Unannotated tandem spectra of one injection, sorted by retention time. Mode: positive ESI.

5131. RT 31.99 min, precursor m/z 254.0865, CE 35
(219.0259,100)  (236.1805,10)  (208.1569,5)  (176.1306,3)  (226.0593,2)  (210.1998,2)  (212.2584,2)  (206.0501,2)  (209.1609,2)  (172.0811,1)

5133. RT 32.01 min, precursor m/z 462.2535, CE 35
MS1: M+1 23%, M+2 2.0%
(283.0947,100)  (444.8516,4)  (177.0716,2)

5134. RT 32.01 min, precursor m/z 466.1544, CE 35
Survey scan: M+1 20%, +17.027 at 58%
(305.2172,100)  (363.1813,13)  (294.9128,7)  (448.2437,4)  (155.0042,3)  (381.0729,3)  (258.8716,2)  (333.8890,2)  (449.0295,2)  (347.3991,1)  (286.9159,1)  (311.9424,1)  (258.1874,1)  (197.0926,1)

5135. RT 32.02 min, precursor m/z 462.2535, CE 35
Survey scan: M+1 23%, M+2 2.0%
(284.1393,100)  (283.1594,63)  (445.9023,10)  (301.1171,2)  (445.0335,2)  (178.0706,1)  (177.1499,1)

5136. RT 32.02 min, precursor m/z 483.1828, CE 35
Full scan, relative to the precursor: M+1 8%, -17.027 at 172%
(280.1715,100)  (465.2451,29)  (263.1417,17)  (321.1465,15)  (262.1150,13)  (204.1102,6)  (246.1111,6)  (320.1401,5)  (221.1835,4)  (234.2016,4)  (363.3443,3)  (474.5121,3)  (430.8321,3)  (423.2603,2)  (245.1914,2)  (166.2173,2)  (421.0908,2)  (466.2652,2)  (416.9150,2)  (464.0125,2)  (437.3275,1)  (422.1050,1)

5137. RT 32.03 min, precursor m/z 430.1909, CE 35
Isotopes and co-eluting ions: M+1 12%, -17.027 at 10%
(320.7464,100)  (338.9934,97)  (411.9694,41)  (338.3291,19)  (412.7813,18)  (328.3955,11)  (163.0356,11)  (268.2587,10)  (229.8778,10)  (236.7349,10)  (394.0715,9)  (392.8012,9)  (368.1250,8)  (384.1028,8)  (386.3526,7)  (301.2640,6)  (274.2344,6)  (223.1317,6)  (348.9338,5)  (342.1730,5)  (394.8137,5)  (327.0252,5)

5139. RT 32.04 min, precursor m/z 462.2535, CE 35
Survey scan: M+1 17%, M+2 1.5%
(283.1476,100)  (445.0106,4)  (177.1036,2)  (444.1783,1)

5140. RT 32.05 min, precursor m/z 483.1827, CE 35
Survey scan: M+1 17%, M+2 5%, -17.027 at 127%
(280.1765,100)  (465.1703,23)  (262.2470,18)  (321.1943,15)  (263.1626,10)  (245.1781,6)  (464.0809,6)  (246.0407,5)  (204.0773,4)  (429.4231,4)  (430.9892,3)  (320.2258,3)  (234.2254,2)  (473.6880,2)  (221.0600,2)  (363.3442,2)  (422.2057,2)  (408.1097,2)  (277.0476,2)  (166.2012,2)  (333.1367,2)  (376.2274,2)

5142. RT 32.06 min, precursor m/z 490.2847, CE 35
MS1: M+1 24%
(283.1396,100)  (177.0831,3)  (344.2447,1)

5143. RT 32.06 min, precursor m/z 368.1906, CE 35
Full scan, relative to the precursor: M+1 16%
(350.3228,100)  (248.8956,67)  (327.3713,44)  (349.6689,35)  (351.2284,25)  (189.0115,23)  (315.0653,23)  (205.9382,19)  (231.0019,18)  (306.0145,16)  (247.0029,15)  (333.1428,14)  (322.1113,14)  (246.0191,12)  (226.9609,10)  (320.0901,9)  (172.9735,9)  (340.0336,9)  (323.1926,8)  (219.2116,8)  (296.8069,7)  (277.1542,7)

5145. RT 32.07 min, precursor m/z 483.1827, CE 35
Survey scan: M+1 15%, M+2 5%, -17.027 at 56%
(280.1212,100)  (321.2372,40)  (262.7678,39)  (464.9261,20)  (430.8898,5)  (204.1777,5)  (246.0958,4)  (166.1007,3)  (320.1979,3)  (355.8795,3)  (422.0409,2)  (429.3954,2)  (370.3015,2)  (220.9741,2)  (351.2258,2)  (290.1698,2)  (333.8105,1)  (220.0875,1)  (306.0372,1)  (445.3182,1)

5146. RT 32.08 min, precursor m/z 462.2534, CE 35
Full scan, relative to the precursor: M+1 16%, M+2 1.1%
(284.1519,100)  (283.1412,60)  (445.8489,8)  (444.9743,1)

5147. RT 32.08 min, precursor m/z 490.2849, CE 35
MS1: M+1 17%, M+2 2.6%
(283.1053,100)  (177.0807,4)  (195.1060,1)  (239.1255,1)

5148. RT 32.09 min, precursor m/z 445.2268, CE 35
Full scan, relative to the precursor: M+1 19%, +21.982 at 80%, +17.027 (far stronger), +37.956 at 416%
(316.1597,100)  (427.1952,88)  (347.2185,25)  (427.9107,17)  (265.1513,14)  (283.1320,13)  (365.2510,10)  (307.7784,10)  (220.1819,10)  (233.2563,9)  (409.3485,9)  (399.4415,8)  (333.1686,7)  (145.1278,7)  (340.1412,6)  (387.2653,6)  (391.2540,6)  (193.1658,5)  (410.4951,5)  (385.3213,5)  (370.1727,5)  (266.0941,5)

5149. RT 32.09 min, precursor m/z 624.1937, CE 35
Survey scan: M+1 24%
(462.0386,100)  (300.0381,86)  (211.0922,10)  (283.0359,8)  (606.0423,4)  (426.2615,2)  (570.8185,1)  (444.2559,1)  (588.9274,1)  (607.0200,1)  (588.0668,1)

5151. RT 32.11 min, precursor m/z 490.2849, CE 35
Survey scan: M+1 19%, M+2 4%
(283.1271,100)  (177.1076,3)

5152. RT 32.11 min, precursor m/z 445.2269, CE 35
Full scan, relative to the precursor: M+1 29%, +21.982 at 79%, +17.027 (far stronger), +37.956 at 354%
(316.1775,100)  (427.1424,86)  (283.2272,22)  (326.0740,14)  (346.9456,12)  (417.4851,10)  (428.0017,8)  (265.1366,7)  (399.3831,7)  (329.1205,7)  (298.1387,6)  (341.1668,6)  (308.1082,6)  (381.3364,6)  (313.1834,5)  (429.4179,5)  (158.8065,5)  (170.9237,5)  (281.3269,5)  (245.1535,5)  (409.2784,4)  (401.2556,4)

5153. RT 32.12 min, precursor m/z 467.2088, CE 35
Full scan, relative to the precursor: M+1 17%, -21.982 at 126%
(305.1632,100)  (306.2781,9)  (347.2043,2)

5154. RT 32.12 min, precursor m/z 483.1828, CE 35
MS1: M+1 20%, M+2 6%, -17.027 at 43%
(321.7528,100)  (281.1629,88)  (466.0684,86)  (322.3819,74)  (280.1802,61)  (475.5038,45)  (470.8570,36)  (262.9063,27)  (329.7148,22)  (440.3958,19)  (431.4068,18)  (462.4001,15)  (369.4510,11)  (395.3739,11)  (448.2261,10)  (353.7259,10)  (320.2193,10)  (352.3301,10)  (336.3399,10)  (264.1366,9)  (452.9071,9)  (323.1282,8)

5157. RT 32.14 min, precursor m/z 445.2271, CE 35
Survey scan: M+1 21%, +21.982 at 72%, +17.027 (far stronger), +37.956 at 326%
(316.3072,100)  (427.1792,81)  (401.3687,37)  (385.1706,28)  (386.8041,21)  (370.3850,18)  (399.2556,17)  (436.8181,16)  (283.2018,15)  (358.2967,14)  (346.1874,13)  (333.0632,12)  (265.0667,10)  (182.1877,9)  (416.9579,9)  (298.1284,8)  (414.0250,8)  (281.0194,7)  (243.0469,7)  (347.4319,6)  (291.2545,6)  (372.9753,6)

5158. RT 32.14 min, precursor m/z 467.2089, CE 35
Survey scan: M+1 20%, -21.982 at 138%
(305.1919,100)  (306.2848,8)  (347.2957,2)

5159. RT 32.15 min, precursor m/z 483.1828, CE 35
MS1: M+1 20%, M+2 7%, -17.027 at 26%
(322.1890,100)  (281.1689,90)  (321.3616,77)  (279.9668,45)  (263.1549,37)  (466.0845,30)  (467.1083,27)  (264.1649,20)  (475.3523,18)  (246.2384,14)  (417.1560,11)  (432.4458,10)  (379.0598,10)  (355.2640,8)  (408.4711,8)  (208.2007,7)  (183.1523,7)  (205.2592,7)  (225.2118,6)  (442.4162,6)  (425.4275,5)  (369.4576,5)

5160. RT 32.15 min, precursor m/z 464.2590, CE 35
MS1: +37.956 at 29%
(285.2489,100)  (283.1495,54)  (284.1617,49)  (447.0345,9)  (446.0822,6)  (177.1536,2)  (335.1533,1)  (302.0218,1)

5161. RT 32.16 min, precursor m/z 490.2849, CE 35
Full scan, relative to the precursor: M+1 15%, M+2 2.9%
(284.2138,100)  (283.0970,69)  (176.9347,3)  (178.0096,2)  (345.2172,2)  (473.2718,2)  (344.2803,1)

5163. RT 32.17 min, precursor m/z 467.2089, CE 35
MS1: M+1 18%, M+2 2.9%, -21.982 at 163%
(305.1740,100)  (306.2667,7)  (347.2372,2)

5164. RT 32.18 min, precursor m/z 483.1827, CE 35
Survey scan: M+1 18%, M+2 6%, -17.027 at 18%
(322.2560,100)  (321.2876,61)  (281.1962,55)  (280.0197,44)  (466.2796,32)  (220.9778,10)  (236.0618,8)  (206.0945,6)  (200.0313,4)  (213.0957,4)  (316.7795,4)  (464.4565,4)  (264.0898,4)  (424.0971,4)  (204.9251,3)  (319.9267,3)  (234.9615,3)  (162.9657,3)  (293.0529,3)  (291.1960,3)  (369.0566,3)  (384.3499,2)

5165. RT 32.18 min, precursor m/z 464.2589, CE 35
(285.1704,100)  (283.1573,72)  (284.2790,67)  (446.9663,12)  (446.2120,4)  (302.0144,2)  (177.0322,2)  (181.1169,1)  (179.0354,1)  (178.0704,1)  (332.0796,1)

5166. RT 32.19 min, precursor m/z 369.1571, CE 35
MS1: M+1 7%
(351.1307,100)  (207.0726,39)  (327.1346,27)  (360.2882,17)  (189.1196,14)  (333.1349,13)  (337.1617,13)  (252.0607,10)  (311.2731,10)  (352.1636,8)  (354.1181,7)  (118.0820,6)  (324.9523,6)  (280.1984,5)  (208.9712,4)  (273.3047,4)  (196.8452,4)  (208.1650,4)  (241.2145,4)  (250.8673,4)  (191.2274,4)  (293.1310,4)

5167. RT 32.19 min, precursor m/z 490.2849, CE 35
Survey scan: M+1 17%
(284.1351,100)  (283.1473,75)  (177.1348,3)  (473.1059,3)  (178.0586,2)  (344.9996,1)  (315.0890,1)  (344.1689,1)

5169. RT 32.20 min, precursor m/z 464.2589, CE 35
(285.2528,100)  (283.1373,58)  (284.1722,45)  (447.0151,10)  (446.1451,5)  (177.1535,2)

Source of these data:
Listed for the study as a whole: Petroselinum crispum, blank sample
Instrument: LTQ-FT (Thermo Fisher Scientific)
Run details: treatment: greenhouse grown; organism: Petroselinum crispum; cultivar: Paramount; tissue: shoot
Title: LC-MS analysis of parsley
Repository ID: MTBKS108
